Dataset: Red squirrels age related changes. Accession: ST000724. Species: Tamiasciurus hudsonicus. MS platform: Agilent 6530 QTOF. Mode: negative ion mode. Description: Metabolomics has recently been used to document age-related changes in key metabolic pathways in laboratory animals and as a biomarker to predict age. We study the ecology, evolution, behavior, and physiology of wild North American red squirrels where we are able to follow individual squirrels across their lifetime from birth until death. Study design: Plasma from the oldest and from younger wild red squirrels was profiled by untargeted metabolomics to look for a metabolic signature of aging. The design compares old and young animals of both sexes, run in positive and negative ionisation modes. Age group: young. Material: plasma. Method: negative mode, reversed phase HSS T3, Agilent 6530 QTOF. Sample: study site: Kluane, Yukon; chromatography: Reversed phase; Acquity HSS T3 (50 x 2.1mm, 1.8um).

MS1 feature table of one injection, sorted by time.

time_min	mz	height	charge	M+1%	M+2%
24.93	496.286	1.8e3	-	-	-
24.93	497.317	1.1e3	-	-	-
24.94	940.551	4.0e3	1	46	18
24.94	824.580	2.2e3	1	56	-
24.94	540.314	1.7e3	-	-	-
24.94	798.548	1.6e3	1	39	-
24.94	864.541	1.4e3	-	-	-
24.95	102.943	1.5e3	-	-	-
24.96	231.931	3.2e3	-	-	-
24.96	85.947	1.4e3	-	-	-
24.96	777.612	1.3e3	-	-	-
24.96	348.953	1.3e3	-	-	-
24.96	136.894	1.2e3	-	-	-
24.97	159.947	2.3e3	-	-	-
24.97	203.973	2.2e3	-	-	-
24.97	906.586	2.1e3	1	66	27
24.97	164.926	1.4e3	-	-	-
24.98	163.898	3.0e3	-	-	-
24.99	936.550	2.4e3	1	48	-
25.00	119.908	2.5e3	-	-	-
25.00	362.946	2.4e3	-	-	-
25.00	793.555	2.3e3	-	-	-
25.00	964.534	2.0e3	-	-	-
25.00	165.896	1.4e3	-	-	-
25.00	148.929	1.2e3	-	-	-
25.00	800.576	1.0e3	-	-	-
25.00	858.531	4.0e3	-	-	-
25.01	842.591	3.5e3	1	55	-
25.01	882.598	1.5e3	-	-	-
25.02	789.612	5.9e3	-	-	-
25.02	888.565	2.2e3	1	46	-
25.02	966.568	1.5e3	1	55	-
25.03	916.540	1.5e3	1	54	-
25.03	242.943	1.1e3	-	-	-
25.03	984.547	1.0e3	1	39	-
25.04	672.579	1.7e3	1	50	-
25.04	823.564	1.5e3	-	-	-
25.04	990.561	1.1e3	-	-	-
25.05	659.490	4.4e3	1	50	-
25.05	833.559	3.1e3	-	-	-
25.05	649.461	1.9e3	1	47	43
25.05	753.556	1.3e3	-	-	-
25.05	778.541	1.7e3	-	-	-
25.05	754.546	1.5e3	1	45	-
25.05	132.940	1.4e3	-	-	-
25.05	810.534	1.2e3	1	41	-
25.06	940.535	2.1e3	1	61	-
25.07	743.784	1.2e3	-	-	-
25.09	914.474	2.0e3	-	-	-
25.09	773.533	1.0e3	-	-	-
25.10	835.533	1.6e3	1	36	-
25.14	816.556	1.8e3	1	45	-
25.15	642.568	2.3e3	1	44	-
25.15	890.472	1.7e3	-	-	-
25.16	132.941	1.7e3	-	-	-
25.17	714.544	5.6e3	1	40	-
25.18	780.555	1.6e3	1	55	30
25.18	800.622	1.5e3	1	41	-
25.18	842.467	1.1e3	1	54	-
25.19	774.544	5.9e3	-	-	-
25.20	810.528	3.9e3	1	44	-
25.20	916.539	2.9e3	1	65	31
25.20	776.557	1.6e3	1	47	-
25.21	960.550	1.6e3	-	-	-
25.21	670.559	1.4e3	1	44	-
25.22	922.578	2.4e3	1	61	-
25.22	670.566	1.3e3	1	47	-
25.22	103.937	1.2e3	-	-	-
25.23	966.565	3.9e3	-	-	-
25.24	792.550	3.9e3	1	50	-
25.24	870.579	1.6e3	1	53	54
25.24	764.573	1.6e3	1	55	-
25.24	164.925	1.1e3	-	-	-
25.25	888.560	4.0e3	1	47	36
25.25	159.948	2.7e3	-	-	-
25.25	948.590	2.1e3	1	67	38
25.25	218.955	3.2e3	-	-	-
25.26	967.569	2.0e3	1	42	-
25.26	890.542	1.4e3	-	-	-
25.26	788.580	1.3e3	1	52	-
25.27	861.656	1.9e3	-	-	-
25.27	984.538	1.1e3	-	-	-
25.28	810.551	1.6e3	1	42	29
25.28	904.542	1.1e3	-	-	-
25.28	219.956	1.0e3	-	-	-
25.29	886.572	4.4e3	-	-	-
25.29	802.591	2.2e3	1	57	-
25.29	700.530	2.1e3	1	54	-
25.29	849.574	1.1e3	1	71	-
25.30	203.972	3.2e3	1	18	-
25.30	714.544	1.9e3	1	58	-
25.30	914.566	1.7e3	-	-	-
25.30	849.583	1.0e3	1	76	-
25.31	808.563	3.1e3	1	44	-
25.31	954.562	1.5e3	1	66	-
25.31	956.542	1.3e3	1	45	56
25.31	876.548	1.2e3	1	66	-
25.31	730.539	1.1e3	1	51	-
25.31	391.288	1.0e3	-	-	-
25.31	878.562	1.0e3	1	40	-
25.31	231.931	3.4e3	-	-	-
25.32	215.958	1.1e3	-	-	-
25.33	362.946	3.1e3	1	35	-
25.34	814.597	5.7e3	1	47	16
25.34	153.869	2.0e3	-	-	-
25.34	348.953	1.8e3	-	-	-
25.34	882.596	1.7e3	-	-	-
25.34	864.604	1.3e3	1	49	-
25.35	688.566	2.1e3	1	35	34
25.35	376.926	1.4e3	1	34	-
25.35	805.588	1.1e3	-	-	-
25.36	194.928	1.1e3	-	-	-
25.36	784.523	1.1e3	1	57	-
25.36	868.607	4.3e3	1	56	-
25.36	794.535	3.6e3	1	53	-
25.36	862.573	3.5e3	1	56	-
25.36	840.611	2.1e3	1	63	-
25.36	833.522	2.0e3	1	66	28
25.36	698.595	1.7e3	1	49	-
25.36	155.865	1.5e3	-	-	-
25.36	910.517	1.2e3	1	55	-
25.37	859.540	5.9e3	-	-	-
25.37	842.537	3.8e3	1	51	-
25.37	874.481	1.2e3	1	77	-
25.37	936.595	1.0e3	1	70	-
25.38	248.961	2.5e3	-	-	-
25.39	102.941	1.9e3	-	-	-
25.39	892.604	1.3e3	1	51	-
25.39	904.522	1.0e3	-	-	-
25.40	926.596	2.6e3	1	41	-
25.40	509.288	1.4e3	-	-	-
25.40	675.476	1.3e3	1	51	-
25.40	982.556	1.1e3	1	70	-
25.41	992.580	3.1e3	1	62	-
25.41	914.567	2.8e3	1	58	-
25.41	780.565	1.8e3	1	56	-
25.41	685.508	1.5e3	1	51	-
25.41	939.598	1.0e3	-	-	-
25.41	115.956	1.9e3	-	-	-
25.41	715.573	1.5e3	-	-	-
25.41	219.953	1.2e3	-	-	-
25.41	928.541	1.1e3	1	85	-
25.41	873.604	1.1e3	-	-	-
25.41	148.932	1.0e3	-	-	-
25.42	159.947	2.7e3	-	-	-
25.42	794.583	2.2e3	1	78	52
25.42	716.534	1.4e3	1	44	-
25.42	944.559	1.0e3	-	-	-
25.43	871.609	3.9e3	-	-	-
25.43	860.543	3.8e3	-	-	-
25.43	171.945	2.0e3	-	-	-
25.43	134.864	1.6e3	-	-	-
25.43	834.550	9.9e2	-	-	-
25.44	702.546	2.5e3	1	40	14
25.44	103.938	1.2e3	-	-	-
25.44	806.622	1.2e3	-	-	-
25.44	944.551	1.0e3	-	-	-
25.45	948.595	3.7e3	1	50	21
25.45	636.557	3.4e3	1	42	15
25.45	872.601	2.3e3	-	-	-
25.45	986.564	1.4e3	-	-	-
25.45	85.947	1.4e3	-	-	-
25.45	836.548	1.1e3	-	-	-
25.45	179.055	1.1e3	-	-	-
25.46	793.572	5.5e3	-	-	-
25.46	838.596	4.1e3	1	53	-
25.46	949.591	2.0e3	1	37	-
25.46	870.583	2.4e3	-	-	-
25.46	626.527	1.7e3	1	41	35
25.48	753.552	3.2e3	1	22	-
25.48	661.505	3.1e3	1	47	17
25.48	942.555	3.0e3	-	-	-
25.48	662.508	1.4e3	1	40	-
25.49	651.477	4.5e3	1	47	41
25.49	833.503	1.4e3	-	-	-
25.50	923.505	1.3e3	-	-	-
25.51	850.473	2.2e3	1	69	30
25.51	859.540	5.1e3	-	-	-
25.51	886.542	2.0e3	-	-	-
25.52	936.592	1.7e3	1	65	-
25.52	612.556	1.0e3	1	58	-
25.52	602.528	1.0e3	-	-	-
25.52	797.575	1.0e3	-	-	-
25.53	173.958	4.9e3	-	-	-
25.53	864.606	2.6e3	1	56	-
25.53	780.560	1.0e3	1	49	33
25.54	796.559	2.2e3	-	-	-
25.54	865.603	1.5e3	-	-	-
25.54	883.562	1.4e3	-	-	-
25.55	874.578	2.6e3	1	62	-
25.56	814.598	2.8e3	1	55	-
25.56	932.588	1.2e3	-	-	-
25.56	876.486	1.0e3	1	75	-
25.57	656.584	6.2e3	1	46	14
25.57	131.046	1.8e3	-	-	-
25.58	826.476	1.8e3	1	74	-
25.58	836.600	1.7e3	1	49	-
25.58	931.538	1.3e3	-	-	-
25.58	804.605	1.1e3	-	-	-
25.58	785.506	1.0e3	-	-	-
25.59	912.591	4.1e3	1	56	-
25.59	862.536	3.1e3	1	41	-
25.59	784.506	2.0e3	1	46	58
25.59	155.865	1.8e3	-	-	-
25.60	153.869	2.7e3	-	-	-
25.61	339.201	2.0e3	-	-	-
25.61	930.536	1.9e3	-	-	-
25.61	207.838	1.0e3	-	-	-
25.61	846.604	4.6e3	-	-	-
25.61	834.574	3.4e3	1	48	-
25.61	980.573	1.6e3	1	66	-
25.61	597.304	1.1e3	1	39	-
25.62	902.561	1.7e3	-	-	-
25.62	914.579	1.7e3	-	-	-
25.63	207.923	2.1e3	-	-	-
25.63	198.931	1.3e3	-	-	-
25.63	182.900	1.0e3	-	-	-
25.64	102.945	2.0e3	-	-	-
25.64	207.835	1.4e3	-	-	-
25.64	205.840	1.2e3	-	-	-
25.64	352.919	1.0e3	-	-	-
25.64	456.218	1.0e3	1	42	-
25.65	651.478	2.3e3	1	47	53
25.65	131.046	1.9e3	1	16	-
25.65	164.920	1.8e3	-	-	-
25.65	898.582	1.8e3	-	-	-
25.65	710.503	1.4e3	1	54	-
25.65	966.563	1.2e3	1	61	-
25.65	428.187	1.1e3	-	-	-
25.66	976.583	1.8e3	1	56	-
25.66	927.550	1.2e3	-	-	-
25.66	908.600	4.1e3	1	55	15
25.66	614.529	3.5e3	1	45	37
25.66	652.489	1.1e3	-	-	-
25.66	889.554	1.0e3	-	-	-
25.67	810.517	1.3e3	1	47	-
25.69	624.558	3.5e3	1	42	12
25.69	852.487	1.7e3	1	65	-
25.69	487.305	1.1e3	1	40	46
25.70	820.550	6.1e3	1	53	-
25.70	829.643	3.2e3	-	-	-
25.70	661.506	1.2e3	1	64	-
25.71	134.865	1.7e3	-	-	-
25.72	918.553	4.7e3	-	-	-
25.72	147.927	2.3e3	-	-	-
25.72	904.547	1.5e3	1	55	-
25.72	962.563	1.5e3	-	-	-
25.72	819.617	9.9e2	-	-	-
25.73	990.753	2.7e3	1	56	23
25.73	226.978	1.5e3	-	-	-
25.73	509.289	1.2e3	-	-	-
25.73	233.028	1.0e3	-	-	-
25.75	919.555	2.7e3	1	47	15
25.76	794.568	1.5e3	1	61	-
25.76	132.869	1.4e3	-	-	-
25.76	884.599	2.8e3	-	-	-
25.76	812.539	1.7e3	1	52	-
25.76	103.937	1.5e3	-	-	-
25.77	807.588	1.2e3	-	-	-
25.77	886.565	1.1e3	-	-	-
25.77	127.942	1.0e3	-	-	-
25.78	828.488	2.3e3	1	54	-
25.78	963.566	1.0e3	-	-	-
25.79	890.566	3.2e3	1	53	50
25.80	968.582	3.7e3	1	56	26
25.80	786.519	1.6e3	1	44	-
25.81	864.537	1.8e3	1	56	-
25.81	986.544	1.4e3	1	55	-
25.81	958.556	1.3e3	1	67	62
25.81	952.577	1.1e3	1	71	-
25.81	428.187	1.4e3	-	-	-
25.81	903.584	1.0e3	-	-	-
25.83	218.955	2.7e3	-	-	-
25.83	845.630	2.2e3	-	-	-
25.84	923.645	2.2e3	1	68	-
25.84	164.923	1.5e3	-	-	-
25.84	831.598	1.2e3	-	-	-
25.84	764.559	1.1e3	1	54	-
25.84	991.632	1.0e3	1	52	-
25.85	205.840	1.5e3	-	-	-
25.85	805.634	1.1e3	-	-	-
25.85	174.880	1.1e3	-	-	-
25.86	778.575	2.5e3	-	-	-
25.86	857.641	1.4e3	-	-	-
25.86	159.978	1.1e3	-	-	-
25.86	866.624	1.1e3	1	56	-
25.86	820.577	1.1e3	-	-	-
25.86	376.927	1.1e3	-	-	-
25.86	180.973	1.6e3	-	-	-
25.87	339.200	1.8e3	-	-	-
25.87	162.839	1.2e3	-	-	-
25.87	958.553	1.1e3	-	-	-
25.88	779.578	1.3e3	-	-	-
25.91	776.560	3.0e3	1	53	-
25.91	870.624	1.5e3	1	69	-
25.92	830.597	2.0e3	-	-	-
25.92	148.932	1.1e3	-	-	-
25.92	804.606	9.9e2	-	-	-
25.93	817.643	6.1e3	1	55	15
25.93	807.614	1.8e3	1	48	43
25.93	862.557	1.5e3	-	-	-
25.93	221.904	1.3e3	-	-	-
25.93	844.568	1.1e3	-	-	-
25.94	627.475	2.2e3	1	44	42
25.94	786.553	1.6e3	1	42	-
25.95	456.218	1.0e3	-	-	-
25.96	164.921	1.6e3	-	-	-
25.96	885.599	2.1e3	1	52	-
25.96	174.881	1.2e3	-	-	-
25.97	362.946	3.4e3	-	-	-
25.98	192.928	2.3e3	-	-	-
25.98	984.568	1.3e3	1	64	-
25.99	994.596	2.6e3	1	69	-
25.99	916.582	2.3e3	1	56	66
26.00	848.595	4.6e3	1	57	56
26.00	944.568	1.9e3	1	66	33
26.00	242.943	1.3e3	-	-	-
26.00	686.585	1.0e3	-	-	-
26.00	782.557	1.0e3	-	-	-
26.01	193.944	1.3e3	-	-	-
26.01	930.554	1.0e3	-	-	-
26.02	882.623	5.6e3	1	61	32
26.02	950.611	1.6e3	1	74	-
26.02	197.808	1.3e3	-	-	-
26.02	255.233	1.2e3	-	-	-
26.02	195.812	1.1e3	-	-	-
26.03	207.923	3.0e3	-	-	-
26.03	352.918	1.9e3	-	-	-
26.03	289.919	1.9e3	-	-	-
26.03	885.567	1.7e3	-	-	-
26.03	872.595	1.7e3	1	52	52
26.03	182.900	1.5e3	-	-	-
26.03	862.554	1.4e3	1	45	-
26.03	209.920	1.3e3	-	-	-
26.03	820.592	1.1e3	-	-	-
26.04	348.951	2.0e3	-	-	-
26.04	203.885	1.0e3	-	-	-
26.05	200.862	1.1e3	-	-	-
26.06	833.596	1.9e3	1	45	-
26.06	138.895	1.9e3	-	-	-
26.06	363.947	1.2e3	-	-	-
26.06	230.872	1.1e3	-	-	-
26.07	843.651	2.4e3	1	53	18
26.07	148.929	1.2e3	-	-	-
26.08	128.881	1.2e3	-	-	-
26.08	160.842	1.1e3	-	-	-
26.09	677.492	1.3e3	-	-	-
26.09	984.570	1.2e3	-	-	-
26.09	402.856	1.0e3	-	-	-
26.09	148.933	1.0e3	-	-	-
26.10	201.888	1.6e3	-	-	-
26.10	338.908	1.1e3	-	-	-
26.11	138.894	1.9e3	-	-	-
26.12	660.570	2.9e3	1	48	45
26.12	914.598	1.8e3	1	66	-
26.12	348.953	1.7e3	-	-	-
26.12	670.598	1.6e3	1	40	-
26.12	818.627	1.3e3	1	57	-
26.12	828.652	1.3e3	1	49	-
26.12	193.942	1.1e3	-	-	-
26.13	756.547	6.2e3	1	63	23
26.13	283.264	1.0e3	-	-	-
26.14	778.575	2.8e3	1	54	23
26.15	130.878	1.3e3	-	-	-
26.15	402.853	1.2e3	1	36	-
26.15	255.232	1.2e3	-	-	-
26.16	842.628	2.2e3	-	-	-
26.16	695.506	1.1e3	1	59	-
26.17	910.619	1.1e3	-	-	-
26.18	164.924	1.9e3	-	-	-
26.18	184.908	1.5e3	-	-	-
26.18	188.903	1.3e3	-	-	-
26.19	754.575	4.6e3	1	51	-
26.19	885.554	1.5e3	-	-	-
26.19	722.523	1.0e3	-	-	-
26.19	717.440	1.0e3	1	47	-
26.20	149.918	1.1e3	-	-	-
26.21	663.521	2.6e3	1	49	14
26.21	854.597	1.0e3	-	-	-
26.22	793.615	1.0e3	-	-	-
26.23	321.209	1.8e3	-	-	-
26.23	885.568	1.6e3	-	-	-
26.24	278.876	1.6e3	-	-	-
26.24	816.612	1.3e3	1	56	-
26.25	792.610	1.9e3	-	-	-
26.25	182.900	1.4e3	-	-	-
26.25	348.946	1.1e3	-	-	-
26.26	303.899	1.7e3	-	-	-
26.26	844.655	1.6e3	-	-	-
26.26	728.560	5.9e3	1	51	-
26.26	321.211	2.0e3	1	19	-
26.26	796.552	1.7e3	1	72	-
26.26	784.548	1.2e3	-	-	-
26.27	102.940	3.3e3	-	-	-
26.27	833.608	1.2e3	-	-	-
26.29	846.622	3.6e3	1	59	31
26.29	742.569	1.1e3	-	-	-
26.30	782.564	2.0e3	1	56	-
26.30	172.870	1.0e3	-	-	-
26.31	884.622	1.7e3	-	-	-
